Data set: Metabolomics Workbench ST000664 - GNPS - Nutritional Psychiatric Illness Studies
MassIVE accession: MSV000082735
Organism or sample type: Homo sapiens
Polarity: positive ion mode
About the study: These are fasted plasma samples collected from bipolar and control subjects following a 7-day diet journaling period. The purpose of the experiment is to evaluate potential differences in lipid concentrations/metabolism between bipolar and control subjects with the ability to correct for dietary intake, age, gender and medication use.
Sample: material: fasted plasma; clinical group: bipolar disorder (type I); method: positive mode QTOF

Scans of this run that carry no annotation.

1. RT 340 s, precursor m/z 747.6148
Peak m/z = 184.073; 689.558
intensity = 521; 999

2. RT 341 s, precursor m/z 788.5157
Peak m/z = 184.072; 605.448; 729.437; 730.536; 788.519
intensity = 139; 112; 123; 599; 999

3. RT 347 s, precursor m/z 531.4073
Peak m/z = 59.063; 105.003; 195.036; 237.082; 337.255
intensity = 999; 272; 588; 341; 163

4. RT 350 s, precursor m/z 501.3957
Peak m/z = 117.038; 199.117; 341.302; 396.976; 397.024; 409.353; 483.386
intensity = 215; 43; 281; 48; 53; 83; 999

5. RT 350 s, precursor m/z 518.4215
Peak m/z = 117.037; 341.303; 409.349; 483.383; 501.395
intensity = 159; 324; 76; 999; 249

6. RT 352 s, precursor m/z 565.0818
Peak m/z = 195.036; 311.003; 329.008; 371.054; 565.078
intensity = 251; 51; 103; 999; 93

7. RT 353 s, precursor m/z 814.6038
Peak m/z = 184.074; 756.552; 814.604
intensity = 146; 999; 176

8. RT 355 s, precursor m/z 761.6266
Peak m/z = 184.073; 703.571
intensity = 301; 999

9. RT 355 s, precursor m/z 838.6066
Peak m/z = 184.073; 780.549; 838.603
intensity = 123; 999; 133

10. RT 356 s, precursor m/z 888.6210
Peak m/z = 184.073; 628.534; 830.566; 888.616
intensity = 100; 199; 999; 208

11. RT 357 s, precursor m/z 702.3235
Peak m/z = 124.999; 184.073; 185.083
intensity = 53; 999; 162

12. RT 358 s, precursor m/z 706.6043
Peak m/z = 184.074; 185.077; 186.078; 187.081; 688.568
intensity = 999; 456; 369; 55; 56

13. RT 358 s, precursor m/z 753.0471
Peak m/z = 184.074; 542.489; 619.468; 666.480; 703.572; 725.554; 743.457; 753.054
intensity = 378; 185; 170; 303; 677; 999; 122; 117

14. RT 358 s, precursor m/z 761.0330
Peak m/z = 184.073; 478.330; 502.496; 520.506; 524.310; 597.470; 632.913; 682.440; 703.576; 761.034
intensity = 138; 37; 32; 36; 54; 24; 40; 23; 286; 999

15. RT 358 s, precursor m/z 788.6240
Peak m/z = 184.073; 603.533; 647.504; 730.540; 780.552; 788.625
intensity = 240; 146; 52; 34; 191; 999

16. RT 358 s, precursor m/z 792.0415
Peak m/z = 184.073; 619.463; 620.475; 743.445; 743.470; 744.464; 780.548; 781.551; 782.532; 792.040
intensity = 665; 106; 99; 74; 131; 182; 999; 901; 68; 123

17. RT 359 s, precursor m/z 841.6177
Peak m/z = 184.073; 782.562; 783.559; 841.610
intensity = 100; 184; 999; 204

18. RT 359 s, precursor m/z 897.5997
Peak m/z = 184.074; 703.573; 897.604
intensity = 196; 999; 214

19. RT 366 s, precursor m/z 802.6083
Peak m/z = 146.982; 184.074; 597.486; 619.468; 743.460; 744.551; 780.551; 781.549
intensity = 44; 166; 84; 962; 999; 852; 78; 75

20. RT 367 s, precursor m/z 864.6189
Peak m/z = 184.073; 806.567; 864.621
intensity = 119; 999; 170

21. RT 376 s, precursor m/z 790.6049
Peak m/z = 184.074; 732.553
intensity = 174; 999

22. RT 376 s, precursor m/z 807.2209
Peak m/z = 125.001; 184.074; 185.077; 804.981
intensity = 74; 999; 214; 73

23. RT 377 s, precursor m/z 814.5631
Peak m/z = 184.074; 629.548; 756.552; 806.566; 814.566
intensity = 172; 272; 167; 999; 436

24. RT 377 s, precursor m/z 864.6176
Peak m/z = 184.074; 806.566; 864.621
intensity = 109; 999; 118

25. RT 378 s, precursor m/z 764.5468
Peak m/z = 184.074; 579.533; 623.501; 764.538
intensity = 190; 426; 999; 688

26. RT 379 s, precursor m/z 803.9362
Peak m/z = 184.074; 185.077; 782.567; 783.571; 784.574
intensity = 500; 48; 951; 999; 178

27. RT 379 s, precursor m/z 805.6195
Peak m/z = 184.074; 600.507; 621.486; 622.484; 745.475; 746.475; 769.464; 782.566; 783.561; 784.577
intensity = 556; 74; 178; 912; 120; 999; 58; 374; 61; 70

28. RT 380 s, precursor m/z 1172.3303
Peak m/z = 184.075; 621.484; 758.566; 759.579; 780.549; 782.569; 783.576; 804.548; 805.563; 1172.332
intensity = 112; 76; 274; 98; 608; 823; 120; 999; 116; 536

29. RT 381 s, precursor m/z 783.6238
Peak m/z = 86.098; 125.000; 184.073; 184.963; 185.076; 781.058
intensity = 40; 90; 999; 43; 402; 184

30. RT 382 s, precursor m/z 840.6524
Peak m/z = 184.073; 782.567
intensity = 126; 999

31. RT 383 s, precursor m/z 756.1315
Peak m/z = 184.075; 185.076; 732.565; 733.570; 734.567
intensity = 999; 91; 74; 58; 80

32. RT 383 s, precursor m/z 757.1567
Peak m/z = 184.073; 185.078; 516.506; 733.537; 755.553
intensity = 999; 88; 86; 55; 69

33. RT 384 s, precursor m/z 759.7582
Peak m/z = 86.098; 125.001; 184.073; 184.851; 184.963; 185.076; 497.343; 757.136
intensity = 44; 105; 999; 50; 58; 369; 49; 211

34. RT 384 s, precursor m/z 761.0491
Peak m/z = 125.000; 184.074; 185.077; 186.078
intensity = 47; 999; 340; 148

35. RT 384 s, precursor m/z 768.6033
Peak m/z = 184.074; 579.534; 751.548; 758.567; 759.572; 760.574; 761.575
intensity = 77; 999; 62; 91; 183; 174; 68

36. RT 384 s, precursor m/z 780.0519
Peak m/z = 184.074; 185.076; 597.485; 721.476; 758.568; 759.571; 760.573
intensity = 658; 72; 116; 123; 692; 999; 507

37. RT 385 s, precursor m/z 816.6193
Peak m/z = 184.074; 758.567; 816.620
intensity = 148; 999; 141

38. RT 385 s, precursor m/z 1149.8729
Peak m/z = 184.074; 758.568; 759.572; 780.551; 781.554; 782.567; 783.570
intensity = 105; 999; 546; 48; 66; 549; 283

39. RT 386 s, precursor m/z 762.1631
Peak m/z = 184.073; 185.076; 186.077; 187.080
intensity = 999; 451; 332; 63

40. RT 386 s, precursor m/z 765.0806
Peak m/z = 184.073; 579.533; 580.536; 623.498; 624.505
intensity = 139; 330; 222; 999; 751

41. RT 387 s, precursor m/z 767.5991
Peak m/z = 184.074; 758.567; 759.571; 760.570
intensity = 309; 999; 908; 60

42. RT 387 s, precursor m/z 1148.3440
Peak m/z = 184.074; 597.485; 721.478; 758.566; 759.578; 780.549; 781.550; 1148.334
intensity = 61; 44; 51; 803; 94; 999; 56; 280

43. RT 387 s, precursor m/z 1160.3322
Peak m/z = 184.073; 721.478; 758.565; 759.568; 780.548; 781.555; 782.565; 804.547; 808.576; 1160.331
intensity = 90; 90; 767; 112; 999; 152; 354; 524; 54; 540

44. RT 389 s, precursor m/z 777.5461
Peak m/z = 184.073; 478.329; 502.330; 575.496; 637.416; 649.421; 664.267; 737.449; 758.569; 777.540
intensity = 34; 88; 120; 45; 13; 48; 19; 26; 72; 999

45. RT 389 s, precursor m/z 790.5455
Peak m/z = 184.073; 605.549; 649.518; 732.552
intensity = 214; 846; 999; 45

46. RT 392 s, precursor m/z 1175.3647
Peak m/z = 184.073; 758.567; 759.571; 782.567; 784.583; 785.583; 806.565; 807.568; 808.582; 1175.353
intensity = 179; 798; 226; 254; 999; 238; 193; 185; 688; 192

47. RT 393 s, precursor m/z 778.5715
Peak m/z = 184.074; 579.532; 637.517; 720.554; 758.567; 778.568
intensity = 180; 19; 296; 21; 94; 999

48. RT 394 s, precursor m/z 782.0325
Peak m/z = 184.074; 722.481; 758.568; 759.571; 760.576
intensity = 999; 48; 46; 51; 42

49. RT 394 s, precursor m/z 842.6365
Peak m/z = 184.074; 784.583; 842.635
intensity = 122; 999; 159

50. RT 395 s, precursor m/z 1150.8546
Peak m/z = 184.073; 758.568; 759.571; 784.583; 785.586
intensity = 117; 999; 512; 500; 272

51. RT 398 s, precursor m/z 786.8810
Peak m/z = 125.000; 184.074; 185.077; 186.078; 784.066
intensity = 45; 999; 471; 206; 85

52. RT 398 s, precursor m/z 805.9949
Peak m/z = 184.074; 185.078; 623.499; 747.493; 747.569; 784.585; 785.587; 786.584
intensity = 662; 45; 91; 96; 48; 842; 999; 354

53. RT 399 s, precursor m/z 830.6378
Peak m/z = 184.074; 625.519; 647.500; 771.491; 772.583; 808.583; 809.584
intensity = 167; 87; 930; 997; 999; 78; 51

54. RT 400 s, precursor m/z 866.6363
Peak m/z = 184.074; 808.581; 866.635
intensity = 108; 999; 141

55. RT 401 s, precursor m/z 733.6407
Peak m/z = 184.074; 185.077; 186.078; 715.602
intensity = 999; 320; 129; 47

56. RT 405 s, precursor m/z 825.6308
Peak m/z = 184.073; 766.570; 767.575
intensity = 145; 69; 999

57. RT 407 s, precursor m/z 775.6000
Peak m/z = 184.073; 185.077; 385.272; 386.276; 390.276; 391.278; 634.521; 760.581; 772.583; 773.589
intensity = 463; 123; 789; 999; 486; 423; 557; 201; 134; 126

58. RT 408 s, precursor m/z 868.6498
Peak m/z = 184.073; 810.597; 868.649
intensity = 107; 999; 199

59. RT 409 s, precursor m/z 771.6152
Peak m/z = 184.073; 185.077; 186.079; 577.518; 599.505; 723.493; 760.584; 761.585
intensity = 464; 95; 70; 41; 97; 147; 999; 101

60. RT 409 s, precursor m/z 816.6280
Peak m/z = 184.074; 631.563; 633.522; 757.514; 758.566
intensity = 344; 41; 54; 223; 999

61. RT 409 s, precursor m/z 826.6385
Peak m/z = 184.074; 768.591; 826.635
intensity = 126; 999; 172

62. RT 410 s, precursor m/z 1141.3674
Peak m/z = 184.074; 760.585; 761.588; 762.589
intensity = 96; 999; 873; 245

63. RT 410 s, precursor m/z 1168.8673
Peak m/z = 184.074; 760.584; 761.586; 782.569; 783.571; 784.584; 794.614; 816.584; 817.583; 1168.851
intensity = 139; 999; 346; 477; 333; 238; 169; 161; 118; 156

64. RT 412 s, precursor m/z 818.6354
Peak m/z = 184.073; 760.581
intensity = 178; 999

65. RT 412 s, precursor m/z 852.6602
Peak m/z = 184.073; 794.602; 852.657
intensity = 113; 999; 134

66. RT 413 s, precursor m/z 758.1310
Peak m/z = 184.074
intensity = 999

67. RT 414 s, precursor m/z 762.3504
Peak m/z = 125.000; 184.074; 185.077; 186.078; 760.143
intensity = 47; 999; 422; 168; 66

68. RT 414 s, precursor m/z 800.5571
Peak m/z = 184.074; 185.077; 385.273; 416.292; 659.541; 741.477; 742.571; 760.584; 761.588; 782.560
intensity = 999; 202; 369; 215; 131; 107; 963; 153; 107; 105

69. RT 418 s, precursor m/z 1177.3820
Peak m/z = 184.073; 760.580; 761.586; 782.561; 783.569; 810.600; 811.603; 833.581; 834.599; 1177.365
intensity = 125; 999; 251; 239; 202; 225; 127; 123; 384; 332

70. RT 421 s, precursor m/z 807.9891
Peak m/z = 184.073; 185.075; 625.516; 749.508; 786.598; 787.602; 788.602
intensity = 593; 64; 50; 63; 855; 999; 310

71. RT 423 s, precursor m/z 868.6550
Peak m/z = 184.073; 810.598; 868.651
intensity = 105; 999; 160

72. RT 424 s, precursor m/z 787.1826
Peak m/z = 125.000; 184.073; 185.076; 785.073
intensity = 70; 999; 164; 53

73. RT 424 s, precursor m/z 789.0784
Peak m/z = 184.074; 185.077; 186.078
intensity = 999; 294; 123

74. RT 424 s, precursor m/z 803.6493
Peak m/z = 184.073; 745.604; 785.650; 786.598; 803.661
intensity = 295; 37; 16; 168; 999

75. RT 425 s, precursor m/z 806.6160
Peak m/z = 184.074; 748.585; 760.581; 786.598; 787.600
intensity = 999; 89; 48; 699; 55

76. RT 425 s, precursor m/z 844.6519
Peak m/z = 184.074; 786.597; 844.648
intensity = 116; 999; 145

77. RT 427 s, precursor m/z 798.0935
Peak m/z = 184.073; 185.077; 625.514; 626.521; 749.509; 750.512; 786.597; 787.599; 798.089
intensity = 556; 48; 137; 76; 123; 104; 999; 898; 189

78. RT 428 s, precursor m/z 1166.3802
Peak m/z = 184.073; 758.572; 760.584; 761.583; 786.597; 787.600
intensity = 94; 43; 457; 58; 999; 151

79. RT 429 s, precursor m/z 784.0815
Peak m/z = 184.073; 185.076; 760.586; 782.569
intensity = 999; 53; 67; 58

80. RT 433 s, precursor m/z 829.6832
Peak m/z = 184.074; 646.487; 771.615; 786.599; 811.674; 829.676
intensity = 256; 12; 98; 33; 15; 999

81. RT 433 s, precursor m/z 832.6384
Peak m/z = 184.073; 649.515; 773.508; 774.598
intensity = 150; 284; 322; 999

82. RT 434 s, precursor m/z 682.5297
Peak m/z = 311.236; 337.273; 361.275; 385.275; 647.502; 665.511; 682.538
intensity = 77; 689; 46; 125; 359; 247; 999

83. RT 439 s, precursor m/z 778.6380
Peak m/z = 184.074; 386.278; 387.284; 389.305; 390.276; 637.555; 720.587
intensity = 144; 79; 50; 147; 77; 999; 853

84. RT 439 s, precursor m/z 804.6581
Peak m/z = 184.074; 746.603; 804.657
intensity = 128; 999; 158

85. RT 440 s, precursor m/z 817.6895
Peak m/z = 184.074; 759.556; 759.635; 817.679
intensity = 262; 47; 999; 374

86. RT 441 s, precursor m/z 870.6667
Peak m/z = 184.074; 812.614; 870.666
intensity = 100; 999; 182

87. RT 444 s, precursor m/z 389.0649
Peak m/z = 116.968; 134.979; 195.036; 371.057; 389.069
intensity = 278; 50; 999; 200; 40

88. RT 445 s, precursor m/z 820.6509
Peak m/z = 184.073; 762.599
intensity = 211; 999

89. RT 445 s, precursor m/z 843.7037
Peak m/z = 184.073; 785.650; 843.699
intensity = 182; 999; 153

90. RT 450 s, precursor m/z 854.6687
Peak m/z = 184.075; 796.621; 854.669
intensity = 104; 999; 174

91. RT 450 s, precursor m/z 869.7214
Peak m/z = 184.075; 811.667; 869.720
intensity = 154; 999; 159

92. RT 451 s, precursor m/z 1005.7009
Peak m/z = 184.074; 811.595; 811.665; 1005.696
intensity = 124; 121; 999; 260

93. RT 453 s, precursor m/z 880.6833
Peak m/z = 184.073; 822.634; 880.687
intensity = 101; 999; 177

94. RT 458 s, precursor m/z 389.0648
Peak m/z = 116.968; 195.036; 371.055; 389.065
intensity = 249; 999; 194; 70

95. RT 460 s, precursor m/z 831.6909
Peak m/z = 184.074; 773.648; 831.694
intensity = 315; 653; 999

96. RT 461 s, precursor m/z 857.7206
Peak m/z = 184.073; 195.036; 799.664; 857.712
intensity = 197; 248; 999; 95

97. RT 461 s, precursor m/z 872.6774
Peak m/z = 184.074; 814.631
intensity = 117; 999

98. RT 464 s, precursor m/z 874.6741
Peak m/z = 184.073; 815.634; 816.633; 874.667
intensity = 120; 26; 261; 999

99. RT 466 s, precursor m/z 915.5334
Peak m/z = 195.036; 253.089; 721.504; 857.476; 915.544
intensity = 103; 315; 999; 46; 128

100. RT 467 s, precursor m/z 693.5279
Peak m/z = 422.304; 427.018; 435.312; 491.360; 505.375; 533.424; 535.402; 551.381; 641.500; 693.531
intensity = 202; 35; 76; 86; 133; 52; 124; 132; 43; 999

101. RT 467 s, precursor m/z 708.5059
Peak m/z = 495.249; 495.270; 551.313; 551.332; 551.361; 607.386; 663.446; 663.487; 667.217; 708.513
intensity = 147; 57; 47; 224; 40; 291; 645; 44; 114; 999

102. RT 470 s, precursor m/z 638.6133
Peak m/z = 311.293; 337.274; 338.278; 339.286; 340.294; 341.297; 603.525; 621.537
intensity = 42; 82; 132; 180; 188; 127; 999; 136

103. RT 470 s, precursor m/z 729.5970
Peak m/z = 59.063; 184.070; 337.282; 392.297; 393.307; 711.595; 729.599
intensity = 113; 113; 10; 48; 21; 21; 999

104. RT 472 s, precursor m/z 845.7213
Peak m/z = 184.073; 787.666; 845.719
intensity = 185; 999; 159

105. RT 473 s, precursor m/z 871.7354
Peak m/z = 184.073; 813.680; 871.735
intensity = 168; 999; 131

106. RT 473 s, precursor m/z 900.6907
Peak m/z = 184.073; 601.526; 602.363; 840.486; 841.535; 841.656; 842.660; 870.625; 900.681
intensity = 109; 7; 15; 6; 8; 10; 139; 13; 999

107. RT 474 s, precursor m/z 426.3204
Peak m/z = 118.923; 136.934; 162.948; 180.956; 222.019; 240.029; 264.268; 404.323; 417.313; 426.320
intensity = 20; 16; 116; 20; 36; 26; 142; 20; 132; 999

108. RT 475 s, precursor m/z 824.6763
Peak m/z = 184.074; 626.581; 652.595; 766.575; 776.591; 813.680; 814.694
intensity = 710; 66; 116; 80; 258; 999; 56

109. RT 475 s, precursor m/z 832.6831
Peak m/z = 184.073; 774.632
intensity = 146; 999

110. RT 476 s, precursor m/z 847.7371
Peak m/z = 184.073; 788.615; 788.663; 789.661
intensity = 153; 48; 71; 999

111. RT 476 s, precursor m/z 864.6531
Peak m/z = 184.074; 806.566; 806.620; 806.652; 809.637; 835.672; 864.646
intensity = 137; 384; 17; 40; 15; 17; 999

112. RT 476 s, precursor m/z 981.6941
Peak m/z = 184.073; 787.665; 981.686
intensity = 132; 999; 250

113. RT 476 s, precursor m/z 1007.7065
Peak m/z = 184.074; 813.681; 1007.709
intensity = 127; 999; 202

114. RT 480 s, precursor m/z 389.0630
Peak m/z = 116.968; 195.036; 371.054; 389.065
intensity = 253; 999; 205; 61

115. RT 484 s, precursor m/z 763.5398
Peak m/z = 116.969; 184.073; 185.077; 195.036
intensity = 42; 999; 179; 931

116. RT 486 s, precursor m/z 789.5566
Peak m/z = 184.074; 185.077; 186.078; 195.037; 789.555
intensity = 999; 117; 41; 520; 92

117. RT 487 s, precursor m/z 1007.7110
Peak m/z = 184.074; 813.683; 1007.712
intensity = 104; 999; 195

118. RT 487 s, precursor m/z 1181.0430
Peak m/z = 313.276; 339.291; 551.507; 577.518; 586.532; 595.530; 612.557; 838.656; 1145.784
intensity = 216; 224; 668; 778; 277; 141; 999; 50; 44
